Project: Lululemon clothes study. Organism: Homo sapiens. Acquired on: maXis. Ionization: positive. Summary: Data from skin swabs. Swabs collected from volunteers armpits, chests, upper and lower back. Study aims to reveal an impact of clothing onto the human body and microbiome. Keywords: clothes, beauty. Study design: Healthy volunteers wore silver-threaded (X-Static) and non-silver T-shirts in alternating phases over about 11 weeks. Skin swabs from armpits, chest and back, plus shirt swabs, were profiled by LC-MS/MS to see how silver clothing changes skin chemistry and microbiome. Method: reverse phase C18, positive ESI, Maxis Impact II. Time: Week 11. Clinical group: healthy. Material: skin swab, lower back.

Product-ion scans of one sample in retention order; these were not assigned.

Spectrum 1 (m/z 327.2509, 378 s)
[95.085]=14
[119.088]=18
[135.046]=25
[140.995]=17
[141.125]=22
[160.121]=13
[161.096]=39
[162.098]=41
[167.068]=26
[187.014]=14
[195.046]=22
[211.134]=16
[218.157]=15
[221.152]=12
[223.171]=20
[233.066]=21
[235.208]=24
[261.186]=19
[271.095]=13
[289.131]=20
[291.194]=18
[293.270]=14
[325.237]=18
[327.249]=100

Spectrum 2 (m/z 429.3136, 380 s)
[85.029]=69
[97.029]=79
[101.064]=51
[111.080]=64
[121.063]=62
[121.105]=100
[127.078]=69
[145.132]=85
[157.121]=56
[161.098]=79
[182.096]=62
[191.034]=100
[227.055]=59
[233.160]=59
[247.111]=69
[249.150]=67
[255.059]=49
[259.076]=62
[294.192]=77
[303.219]=44
[313.278]=56
[319.107]=74
[320.931]=51
[342.189]=69
[345.194]=44
[393.250]=69
[393.310]=49
[395.302]=59
[411.287]=72
[412.192]=62
[412.249]=51
[415.320]=74
[427.280]=82
[427.294]=64
[427.310]=51
[427.350]=49

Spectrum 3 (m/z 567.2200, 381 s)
[109.100]=11
[111.116]=17
[121.063]=12
[122.108]=11
[133.067]=12
[135.071]=13
[140.084]=12
[165.106]=13
[165.157]=11
[167.105]=12
[177.111]=11
[189.131]=13
[193.087]=12
[195.062]=12
[211.131]=11
[211.172]=12
[226.105]=15
[233.079]=11
[239.149]=13
[280.064]=11
[283.165]=11
[303.192]=12
[309.203]=14
[319.150]=11
[347.106]=20
[410.887]=11
[416.753]=13
[446.187]=14
[496.254]=14
[549.369]=12
[555.884]=17
[559.896]=15
[564.355]=11
[564.386]=13
[565.356]=12
[567.218]=100

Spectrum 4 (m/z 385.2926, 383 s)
[76.039]=15
[130.055]=17
[130.084]=21
[133.097]=17
[141.092]=21
[174.110]=13
[228.233]=13
[231.173]=12
[233.094]=17
[233.118]=15
[251.109]=13
[256.235]=15
[277.053]=13
[295.187]=15
[309.242]=14
[314.235]=10
[325.281]=10
[329.171]=13
[329.215]=15
[337.241]=23
[365.175]=13
[369.178]=10
[369.296]=17
[377.021]=10
[380.051]=15
[383.246]=17
[383.323]=15
[385.293]=100

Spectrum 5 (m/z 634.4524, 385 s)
[99.081]=22
[111.082]=19
[121.063]=22
[127.110]=22
[149.092]=19
[175.089]=20
[177.105]=21
[184.075]=40
[231.126]=24
[237.139]=20
[247.205]=35
[263.237]=20
[276.171]=31
[292.239]=23
[293.195]=22
[299.186]=19
[308.227]=19
[321.209]=20
[323.258]=24
[365.734]=20
[365.776]=20
[391.302]=26
[391.444]=27
[413.855]=20
[417.164]=22
[491.275]=20
[492.260]=23
[499.191]=20
[503.368]=22
[550.366]=24
[584.311]=20
[585.713]=31
[617.426]=44
[631.338]=20
[632.421]=29
[634.451]=100

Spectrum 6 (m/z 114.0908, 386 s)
[96.081]=11
[114.092]=100

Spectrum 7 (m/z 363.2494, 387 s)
[129.094]=15
[134.085]=15
[169.125]=18
[197.073]=24
[203.888]=18
[205.078]=14
[207.034]=25
[208.141]=11
[209.079]=18
[214.154]=12
[219.102]=18
[223.117]=22
[235.156]=20
[241.211]=17
[249.137]=11
[265.254]=10
[267.224]=15
[268.045]=14
[289.081]=4
[311.220]=10
[320.225]=18
[323.029]=13
[323.179]=18
[325.141]=15
[327.256]=11
[329.287]=18
[340.181]=15
[341.784]=9
[343.229]=15
[344.145]=15
[347.325]=11
[355.137]=13
[361.239]=13
[363.252]=100

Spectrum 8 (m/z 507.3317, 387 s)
[86.106]=7
[89.061]=6
[111.116]=6
[113.128]=7
[125.095]=9
[133.089]=16
[156.077]=7
[165.127]=13
[169.101]=8
[177.124]=7
[193.154]=7
[199.136]=6
[204.158]=7
[205.133]=6
[219.120]=6
[221.138]=8
[227.199]=7
[228.110]=8
[257.192]=7
[262.269]=6
[266.183]=7
[297.236]=6
[320.760]=7
[361.220]=8
[369.288]=6
[415.308]=8
[417.734]=6
[433.245]=7
[457.326]=6
[465.815]=6
[476.335]=8
[489.296]=8
[491.378]=8
[491.780]=6
[505.318]=6
[507.330]=100

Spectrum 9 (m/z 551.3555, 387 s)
[78.889]=10
[85.104]=7
[87.042]=10
[117.091]=10
[145.109]=9
[149.099]=9
[173.118]=9
[173.137]=8
[175.107]=9
[177.105]=8
[178.090]=7
[179.147]=9
[205.073]=7
[212.128]=8
[221.105]=7
[227.166]=8
[235.120]=8
[237.192]=7
[245.221]=8
[272.142]=11
[287.144]=9
[289.165]=7
[316.293]=8
[333.194]=9
[341.199]=7
[405.348]=12
[439.280]=7
[451.358]=7
[464.222]=7
[508.354]=7
[509.415]=12
[509.875]=9
[512.839]=11
[529.484]=8
[549.392]=12
[551.359]=100

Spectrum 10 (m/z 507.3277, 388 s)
[89.058]=10
[91.054]=10
[95.087]=8
[107.048]=9
[117.089]=10
[133.086]=8
[140.079]=8
[143.103]=8
[149.094]=8
[151.097]=9
[153.131]=8
[177.073]=8
[177.124]=8
[177.166]=9
[193.120]=8
[199.127]=10
[201.128]=10
[203.183]=8
[229.191]=8
[233.057]=9
[239.103]=11
[247.170]=11
[266.199]=8
[267.149]=9
[307.154]=8
[317.132]=14
[363.961]=8
[370.997]=8
[375.259]=8
[377.225]=8
[459.287]=8
[471.344]=10
[473.361]=9
[489.296]=9
[493.334]=12
[507.329]=100

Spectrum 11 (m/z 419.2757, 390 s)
[85.104]=44
[89.064]=23
[109.049]=16
[111.120]=20
[113.132]=25
[127.155]=23
[134.092]=18
[144.081]=27
[150.982]=25
[151.097]=20
[151.114]=18
[163.078]=33
[165.085]=30
[169.010]=22
[177.112]=23
[179.144]=20
[181.095]=21
[183.118]=21
[207.142]=23
[215.015]=26
[226.224]=28
[239.148]=39
[251.184]=20
[259.243]=21
[271.078]=16
[272.076]=27
[306.976]=17
[320.289]=19
[337.958]=20
[353.202]=28
[356.214]=23
[365.250]=19
[371.238]=19
[401.164]=38
[404.225]=22
[419.272]=100

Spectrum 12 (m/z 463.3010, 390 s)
[85.084]=19
[85.104]=23
[89.064]=24
[91.077]=20
[107.087]=22
[109.093]=20
[111.082]=24
[117.094]=21
[133.083]=32
[177.117]=24
[181.076]=18
[189.158]=18
[209.159]=22
[221.137]=17
[232.134]=27
[234.058]=24
[237.072]=23
[276.145]=24
[319.054]=20
[320.182]=18
[343.276]=22
[373.714]=23
[374.241]=18
[377.333]=22
[385.313]=18
[389.307]=18
[425.334]=20
[434.198]=22
[442.248]=19
[452.259]=29
[457.820]=19
[460.295]=20
[460.893]=20
[461.305]=19
[461.783]=18
[463.305]=100

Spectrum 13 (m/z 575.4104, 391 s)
[143.107]=4
[149.060]=5
[163.073]=7
[175.155]=6
[189.051]=6
[207.171]=6
[208.144]=6
[210.111]=7
[211.177]=6
[217.140]=4
[221.117]=5
[265.141]=5
[276.158]=6
[311.237]=5
[337.091]=5
[337.117]=5
[338.115]=5
[339.079]=5
[340.280]=4
[364.242]=5
[368.332]=5
[378.193]=4
[387.270]=4
[401.224]=5
[422.350]=5
[456.291]=5
[497.244]=5
[517.292]=5
[539.333]=5
[550.834]=6
[556.461]=6
[557.302]=5
[559.420]=4
[573.268]=4
[573.394]=13
[575.412]=100

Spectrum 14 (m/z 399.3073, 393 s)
[100.125]=12
[145.046]=12
[156.074]=7
[170.177]=10
[173.134]=7
[177.113]=8
[188.110]=9
[193.156]=6
[209.122]=6
[215.000]=7
[215.087]=8
[217.151]=10
[261.221]=7
[267.018]=9
[273.263]=11
[283.161]=6
[283.259]=7
[290.256]=7
[294.243]=7
[295.149]=9
[296.676]=9
[297.318]=10
[309.241]=9
[337.241]=8
[341.250]=8
[381.324]=7
[385.278]=8
[389.203]=11
[397.218]=7
[397.284]=16
[399.308]=100

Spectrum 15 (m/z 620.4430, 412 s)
[139.049]=12
[174.097]=7
[177.099]=10
[217.026]=7
[222.089]=10
[223.132]=8
[232.103]=12
[243.940]=8
[251.153]=11
[313.208]=8
[315.142]=15
[321.235]=8
[322.153]=7
[323.229]=9
[333.198]=8
[337.096]=9
[365.132]=7
[399.308]=10
[409.278]=11
[416.302]=8
[417.201]=7
[435.270]=8
[436.272]=7
[450.301]=10
[457.369]=8
[469.234]=8
[526.788]=9
[535.278]=10
[582.426]=7
[601.463]=10
[603.403]=10
[616.075]=8
[617.391]=9
[618.329]=12
[618.477]=8
[620.438]=100

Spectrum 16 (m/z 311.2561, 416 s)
[101.116]=7
[151.114]=15
[155.993]=11
[165.859]=19
[183.208]=13
[189.243]=6
[207.140]=11
[219.872]=12
[245.224]=9
[254.208]=9
[277.228]=11
[295.194]=13
[309.179]=11
[311.253]=100

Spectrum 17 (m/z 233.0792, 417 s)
[101.058]=12
[147.090]=20
[174.031]=13
[215.123]=16
[217.120]=17
[218.110]=11
[233.079]=100

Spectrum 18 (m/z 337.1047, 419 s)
[88.048]=12
[115.115]=16
[119.108]=7
[141.097]=12
[194.124]=14
[205.161]=16
[291.197]=15
[292.201]=14
[294.202]=16
[311.217]=12
[319.061]=11
[319.156]=20
[319.286]=14
[321.203]=18
[335.179]=11
[335.226]=14
[337.105]=100

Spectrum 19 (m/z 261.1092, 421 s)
[159.100]=12
[163.106]=15
[175.110]=11
[180.983]=15
[192.128]=12
[228.167]=11
[231.007]=11
[238.900]=15
[259.150]=10
[261.107]=100

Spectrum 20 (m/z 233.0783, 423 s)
[142.128]=11
[179.114]=21
[191.149]=26
[228.928]=11
[233.079]=100

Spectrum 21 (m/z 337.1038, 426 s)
[143.105]=11
[282.247]=23
[290.226]=22
[309.182]=12
[320.264]=17
[321.102]=11
[335.252]=15
[337.103]=100

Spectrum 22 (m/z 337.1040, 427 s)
[130.059]=19
[312.856]=11
[313.088]=18
[315.797]=10
[335.222]=11
[337.108]=100

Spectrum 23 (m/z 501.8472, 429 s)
[91.077]=51
[125.151]=38
[133.083]=68
[141.047]=49
[166.090]=100
[177.105]=40
[208.132]=34
[237.106]=31
[243.123]=45
[247.183]=32
[249.106]=32
[254.144]=40
[261.108]=51
[279.138]=37
[301.139]=46
[308.727]=55
[318.201]=45
[347.199]=31
[347.967]=46
[349.187]=32
[355.204]=34
[370.736]=49
[395.227]=37
[395.750]=54
[421.262]=52
[464.376]=34
[490.861]=37
[493.835]=48
[499.338]=32
[499.384]=35
[501.846]=40

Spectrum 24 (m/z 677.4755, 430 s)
[115.076]=11
[133.102]=17
[151.109]=12
[167.105]=14
[170.841]=13
[195.112]=14
[229.140]=13
[251.188]=19
[279.205]=13
[286.169]=12
[295.152]=10
[328.023]=12
[334.275]=14
[346.202]=13
[363.259]=12
[366.134]=12
[385.126]=11
[397.174]=11
[426.309]=12
[435.336]=22
[437.333]=11
[438.308]=13
[461.300]=11
[492.234]=17
[493.335]=10
[494.716]=18
[506.349]=10
[517.148]=11
[598.258]=19
[627.736]=17
[631.394]=11
[642.274]=12
[643.410]=11
[674.442]=16
[674.534]=12
[677.481]=100

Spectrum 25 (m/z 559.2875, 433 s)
[86.095]=9
[173.134]=8
[195.093]=8
[207.016]=7
[222.110]=6
[239.082]=8
[249.185]=9
[271.085]=7
[282.258]=8
[283.172]=6
[291.214]=10
[302.991]=9
[303.223]=8
[305.133]=8
[317.168]=10
[317.998]=8
[321.199]=6
[330.310]=6
[333.136]=7
[339.986]=6
[348.157]=6
[350.211]=7
[353.270]=7
[377.245]=6
[387.134]=6
[427.329]=7
[431.286]=6
[437.258]=9
[439.159]=10
[479.335]=10
[479.394]=6
[480.408]=8
[498.404]=8
[509.378]=6
[527.369]=7
[559.289]=100

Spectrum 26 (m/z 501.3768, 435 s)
[82.073]=8
[101.056]=7
[130.962]=7
[142.159]=7
[153.098]=6
[170.058]=5
[175.136]=7
[176.092]=10
[178.973]=5
[207.105]=7
[209.119]=3
[209.154]=5
[223.150]=5
[229.194]=4
[254.255]=6
[255.999]=7
[261.132]=4
[263.082]=3
[266.222]=7
[267.156]=6
[283.142]=6
[303.095]=6
[305.144]=5
[307.231]=6
[331.303]=6
[349.265]=4
[352.182]=7
[429.246]=4
[445.122]=6
[453.781]=5
[483.354]=6
[498.341]=4
[498.390]=6
[499.372]=11
[499.583]=9
[501.375]=100

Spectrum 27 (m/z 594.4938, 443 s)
[117.084]=13
[123.047]=11
[145.048]=14
[145.122]=100
[145.163]=10
[146.127]=25
[157.084]=18
[174.136]=9
[211.244]=11
[217.093]=8
[217.184]=11
[218.189]=9
[247.248]=8
[249.206]=12
[261.183]=10
[267.119]=11
[267.217]=10
[278.220]=10
[288.298]=10
[289.053]=9
[289.158]=11
[289.236]=47
[307.210]=15
[317.153]=8
[335.243]=12
[361.293]=11
[429.290]=9
[433.356]=9
[469.147]=11
[505.408]=10
[515.411]=13
[546.197]=10
[577.398]=9
[577.462]=30
[578.488]=9
[594.494]=46

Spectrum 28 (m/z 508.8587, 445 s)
[85.102]=60
[97.099]=68
[99.118]=58
[102.075]=60
[109.078]=64
[111.078]=64
[117.084]=53
[126.142]=58
[127.150]=60
[133.086]=55
[134.092]=57
[177.116]=57
[197.112]=58
[221.144]=68
[239.149]=60
[255.171]=62
[255.269]=55
[283.178]=68
[287.143]=55
[311.188]=57
[314.195]=55
[315.234]=55
[324.997]=58
[327.201]=55
[342.270]=100
[395.229]=55
[399.276]=60
[473.228]=55
[500.334]=83
[500.364]=72
[506.373]=89
[508.857]=72

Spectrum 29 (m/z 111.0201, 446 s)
[86.936]=63
[86.992]=26
[88.022]=86
[100.961]=60
[109.010]=100

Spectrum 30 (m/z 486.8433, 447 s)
[89.060]=76
[91.065]=42
[117.092]=38
[133.086]=85
[144.079]=50
[151.101]=42
[166.090]=40
[177.110]=90
[188.091]=51
[195.132]=47
[221.135]=65
[232.133]=38
[283.111]=41
[283.173]=50
[289.161]=56
[299.295]=62
[325.255]=41
[333.186]=94
[337.245]=44
[356.763]=38
[373.213]=64
[373.719]=37
[377.233]=45
[378.212]=38
[387.349]=55
[421.255]=38
[429.278]=55
[467.841]=37
[475.887]=58
[476.843]=45
[478.327]=100
[478.834]=62
[479.349]=45

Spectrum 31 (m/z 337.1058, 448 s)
[89.066]=22
[174.905]=19
[184.842]=17
[216.876]=15
[233.927]=12
[234.744]=25
[235.245]=21
[319.274]=12
[335.255]=22
[337.104]=100

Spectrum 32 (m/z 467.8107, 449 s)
[81.069]=26
[85.100]=27
[89.059]=32
[113.134]=22
[133.093]=67
[153.079]=25
[170.019]=25
[176.121]=25
[188.105]=39
[213.124]=25
[239.149]=31
[256.920]=22
[277.142]=19
[278.267]=23
[293.277]=22
[329.092]=19
[333.187]=28
[340.294]=23
[351.700]=23
[351.946]=28
[352.208]=26
[355.332]=24
[391.349]=24
[402.174]=19
[431.311]=20
[449.390]=46
[450.407]=20
[456.322]=32
[465.174]=31
[466.055]=30
[467.809]=100

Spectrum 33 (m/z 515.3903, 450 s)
[93.068]=8
[155.103]=7
[173.160]=9
[191.177]=8
[204.150]=12
[204.998]=5
[207.028]=13
[239.242]=9
[245.133]=9
[266.836]=8
[305.140]=12
[305.165]=6
[309.287]=8
[309.876]=8
[310.325]=4
[339.369]=3
[355.073]=6
[359.073]=4
[377.380]=11
[433.261]=8
[437.162]=7
[453.332]=5
[455.331]=8
[466.365]=8
[471.484]=9
[478.345]=5
[497.524]=4
[499.983]=4
[512.500]=9
[513.352]=9
[513.454]=6
[513.504]=6
[515.392]=100

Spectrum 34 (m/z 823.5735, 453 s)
[97.089]=24
[160.974]=20
[173.147]=25
[177.150]=17
[285.920]=21
[289.239]=17
[322.074]=18
[325.277]=22
[334.209]=16
[335.258]=15
[337.117]=13
[383.346]=17
[389.236]=16
[401.192]=14
[409.149]=14
[417.241]=23
[428.866]=21
[453.204]=21
[479.190]=18
[482.325]=21
[485.238]=17
[516.731]=18
[522.419]=20
[561.249]=27
[595.004]=27
[621.296]=15
[629.523]=21
[701.515]=22
[705.503]=21
[734.383]=15
[788.442]=17
[809.352]=15
[819.987]=16
[821.495]=29
[822.047]=23
[823.577]=100

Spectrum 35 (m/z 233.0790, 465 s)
[123.096]=31
[187.977]=27
[219.067]=17
[233.075]=100

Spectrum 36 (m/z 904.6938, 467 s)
[115.029]=4
[115.076]=5
[115.112]=15
[116.114]=5
[117.091]=4
[159.099]=5
[169.122]=4
[173.154]=31
[174.156]=6
[175.133]=4
[203.112]=5
[211.134]=4
[231.169]=4
[231.193]=6
[232.200]=9
[234.163]=4
[250.197]=4
[309.238]=7
[337.244]=4
[359.265]=4
[361.223]=5
[365.292]=4
[368.183]=4
[389.261]=4
[467.358]=4
[520.313]=4
[530.263]=4
[547.366]=4
[611.584]=4
[645.229]=4
[728.931]=4
[771.489]=4
[836.705]=4
[852.569]=5
[887.664]=5
[904.693]=100

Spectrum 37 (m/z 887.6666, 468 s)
[115.115]=24
[116.114]=9
[117.090]=17
[159.150]=11
[160.138]=8
[173.154]=100
[174.157]=22
[175.136]=10
[176.137]=9
[189.153]=10
[191.162]=9
[193.123]=9
[217.177]=13
[231.162]=11
[231.195]=55
[232.021]=9
[233.177]=11
[234.187]=9
[236.192]=8
[249.209]=19
[250.180]=9
[289.240]=16
[291.216]=9
[307.249]=15
[315.160]=8
[326.988]=9
[347.277]=13
[348.286]=8
[365.296]=14
[407.294]=8
[481.389]=8
[579.430]=11
[584.730]=10
[687.308]=13
[734.339]=8
[887.664]=28

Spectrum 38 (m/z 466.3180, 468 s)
[115.110]=31
[117.091]=9
[161.133]=10
[173.134]=10
[173.153]=17
[175.133]=10
[201.164]=8
[214.154]=9
[215.114]=9
[223.096]=9
[228.112]=9
[243.174]=11
[291.231]=11
[307.018]=7
[329.210]=10
[333.212]=7
[369.161]=8
[369.196]=8
[371.227]=8
[375.201]=7
[376.197]=9
[389.243]=8
[431.281]=7
[449.345]=9
[455.832]=9
[458.271]=10
[464.285]=8
[466.320]=100

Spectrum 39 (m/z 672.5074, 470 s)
[146.128]=6
[176.028]=5
[185.110]=5
[257.253]=4
[289.260]=5
[295.077]=5
[333.198]=4
[362.288]=4
[415.255]=6
[434.344]=4
[435.366]=5
[480.840]=6
[493.295]=4
[506.510]=3
[511.385]=5
[511.763]=4
[573.307]=4
[593.359]=7
[595.344]=5
[595.781]=8
[619.060]=4
[621.416]=4
[651.528]=5
[659.411]=6
[660.035]=6
[666.605]=4
[668.988]=4
[669.585]=5
[670.328]=8
[670.432]=15
[670.468]=8
[670.541]=7
[670.838]=5
[670.968]=14
[672.510]=100

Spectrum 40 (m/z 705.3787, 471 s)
[113.134]=8
[115.874]=8
[118.102]=9
[174.131]=9
[176.137]=11
[182.914]=8
[193.120]=10
[234.174]=7
[262.769]=9
[263.228]=8
[283.115]=9
[284.810]=7
[305.234]=12
[309.119]=8
[337.113]=8
[349.165]=7
[359.217]=9
[395.093]=8
[407.098]=8
[445.307]=9
[457.113]=9
[463.269]=8
[522.182]=9
[533.253]=11
[555.880]=8
[585.372]=8
[585.428]=20
[605.465]=8
[606.428]=9
[657.254]=9
[669.487]=8
[685.536]=9
[688.730]=8
[689.504]=8
[702.541]=11
[705.381]=100
